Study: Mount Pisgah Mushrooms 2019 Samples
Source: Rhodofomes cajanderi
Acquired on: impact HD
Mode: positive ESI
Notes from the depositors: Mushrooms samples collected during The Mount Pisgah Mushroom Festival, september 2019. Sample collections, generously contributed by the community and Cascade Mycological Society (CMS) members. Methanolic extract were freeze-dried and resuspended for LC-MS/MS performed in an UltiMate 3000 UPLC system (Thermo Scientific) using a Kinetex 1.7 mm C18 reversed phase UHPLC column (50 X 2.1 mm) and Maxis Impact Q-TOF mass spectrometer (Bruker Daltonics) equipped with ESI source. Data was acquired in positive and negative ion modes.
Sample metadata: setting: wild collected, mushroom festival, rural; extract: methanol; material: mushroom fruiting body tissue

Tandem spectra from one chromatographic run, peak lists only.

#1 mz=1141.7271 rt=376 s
323.2632	9
427.2786	5
449.3367	5
467.3478	93
468.3514	30
469.3542	5
571.3616	100
572.3645	38
573.3679	8

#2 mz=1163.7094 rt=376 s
489.3310	12
571.3616	6
572.3653	5
593.3442	100
594.3475	38
595.3501	8

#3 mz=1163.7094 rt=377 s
489.3304	34
490.3335	12
507.3394	5
549.3548	7
593.3447	100
594.3473	36
595.3507	8

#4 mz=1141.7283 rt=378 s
323.2635	7
449.3337	4
467.3465	92
468.3528	32
571.3624	100
572.3678	36
573.3692	9
615.3278	11

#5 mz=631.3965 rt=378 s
129.0321	8
187.1295	9
201.1454	9
203.1617	8
241.1809	13
323.2664	37
324.2673	11
345.2327	9
427.2781	7
467.3478	100
468.3513	30
547.3276	7
571.3644	28
572.3719	9

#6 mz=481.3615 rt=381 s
121.0776	17
135.0939	14
153.0683	12
175.1290	13
187.1295	28
201.1474	21
215.1616	15
229.1788	12
241.1769	13
323.2625	28
465.3334	22
467.3460	37
479.3409	20
481.3617	100

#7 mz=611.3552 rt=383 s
489.3292	19
490.3372	6
505.3241	6
507.3412	100
508.3463	24
509.3517	9
511.3148	5
529.3226	14
567.3591	23
568.3655	11
609.3244	5
611.3557	40

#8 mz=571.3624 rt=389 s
129.0302	15
135.0930	20
153.0694	15
173.1125	12
175.1291	14
185.1158	12
187.1285	25
199.1289	18
201.1472	30
241.1804	37
323.2617	54
467.3479	100
468.3504	39
571.3602	12

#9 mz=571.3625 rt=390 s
129.0311	15
133.0774	15
135.0934	22
153.0701	24
175.1289	16
187.1292	21
189.1450	15
199.1303	17
201.1455	20
229.1807	14
241.1806	29
323.2625	50
467.3468	100
468.3508	40

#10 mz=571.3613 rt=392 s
121.0767	12
129.0307	13
133.0787	12
147.0930	13
187.1294	20
201.1468	26
203.1617	15
241.1809	30
323.2624	55
324.2657	16
427.2780	14
467.3473	100
468.3511	47
571.3571	12

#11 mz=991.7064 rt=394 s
507.3418	100
508.3453	33
509.3478	6
525.3527	14
526.3555	4

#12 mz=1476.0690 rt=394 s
507.3418	100
508.3451	31
509.3482	6
525.3522	19
526.3560	6
991.7065	27
992.7089	18
993.7128	6

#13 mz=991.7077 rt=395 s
507.3418	100
508.3457	34
509.3491	6
525.3522	11
526.3543	4

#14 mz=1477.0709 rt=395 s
507.3407	100
508.3431	31
509.3478	6
525.3524	18
526.3527	8
991.7042	11
992.6992	7

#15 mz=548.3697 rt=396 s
86.0691	6
109.0767	6
133.0780	5
184.9627	8
215.1610	5
291.2238	4
467.3423	9
507.3419	100
508.3468	40
509.3489	8
525.3579	4
545.4060	7

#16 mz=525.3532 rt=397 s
175.0146	6
181.0618	5
184.8728	9
279.1380	5
323.2664	5
358.2603	5
405.1230	5
467.3470	10
508.3428	6
522.3096	5
522.5963	14
523.3322	13
525.3539	100

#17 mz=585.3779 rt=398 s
119.0614	15
121.0773	20
135.0935	16
147.0933	14
153.0685	21
175.1296	12
187.1298	27
201.1480	19
241.1821	27
323.2649	55
324.2682	13
345.2296	12
467.3472	100
468.3503	48

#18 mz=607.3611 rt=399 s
140.9945	16
323.2668	4
467.3474	5
468.3494	4
489.3295	100
490.3326	46
491.3358	6
507.3401	25
605.4266	7
607.3620	44

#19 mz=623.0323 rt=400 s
329.9473	6
331.9429	9
351.9519	11
393.9621	24
413.9716	14
415.9659	15
455.9839	16
457.9789	8
475.9892	20
477.9865	39
540.0038	100
541.0056	12
558.0150	32
623.0314	91

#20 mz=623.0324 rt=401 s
289.9304	6
331.9442	12
351.9518	9
393.9626	19
413.9702	12
415.9666	14
455.9817	20
457.9788	5
475.9899	21
477.9856	35
540.0046	90
541.0060	11
558.0161	32
623.0315	100

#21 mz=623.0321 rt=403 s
289.9318	7
331.9433	14
351.9522	10
393.9635	22
413.9698	13
415.9682	14
455.9836	18
457.9763	6
475.9904	22
477.9861	43
540.0045	100
541.0067	10
558.0151	33
623.0303	100

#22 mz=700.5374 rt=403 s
244.2145	20
259.2293	16
262.2382	13
263.2218	21
276.2553	100
277.2605	23
502.4564	10
503.4573	12
520.4692	21
599.5022	62
600.5027	26
601.5122	18
682.5254	10
697.4713	10

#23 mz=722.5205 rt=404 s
120.9417	39
123.0924	8
132.0768	17
133.0793	11
467.3522	23
599.5013	65
600.5017	26
601.5167	15
621.4830	61
622.4877	64
623.4871	22
719.4630	37
720.4789	27
722.5182	100

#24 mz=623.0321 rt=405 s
269.9232	6
331.9435	12
351.9517	8
393.9641	21
413.9726	11
415.9645	13
455.9842	20
457.9799	7
475.9905	24
477.9857	42
540.0045	90
541.0068	10
558.0161	31
623.0311	100

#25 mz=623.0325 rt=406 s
289.9314	7
331.9436	12
351.9536	9
393.9640	22
413.9694	12
415.9668	15
455.9831	21
457.9796	8
475.9893	17
477.9863	41
540.0029	93
541.0055	10
558.0145	33
623.0309	100

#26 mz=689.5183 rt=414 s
325.1707	3
525.3561	5
573.4758	3
655.3146	4
686.4731	6
687.4488	3
689.5209	100

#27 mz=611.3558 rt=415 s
126.9755	8
146.8910	8
195.0814	7
487.3094	8
489.3525	11
507.3389	100
508.3494	52
509.3484	12
565.3593	9
567.3692	25
593.3450	8
609.3184	12
609.3881	11
611.3565	47

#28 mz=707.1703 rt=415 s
86.0670	2
118.0607	4
184.8682	3
300.0517	2
341.0099	2
356.0619	4
357.0625	2
437.1828	2
467.3495	4
704.4085	2
705.5102	4
707.1713	100

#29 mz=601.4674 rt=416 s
80.9189	4
105.0453	4
253.1818	4
282.2621	4
467.3485	5
599.4670	6
599.5293	4
601.4625	100

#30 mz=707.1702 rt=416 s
86.0658	2
105.0432	1
175.0383	1
223.0464	1
225.0345	2
299.0500	1
356.0615	1
357.0612	3
361.0159	1
371.0931	1
371.2427	1
607.3922	1
705.5023	1
707.1699	100
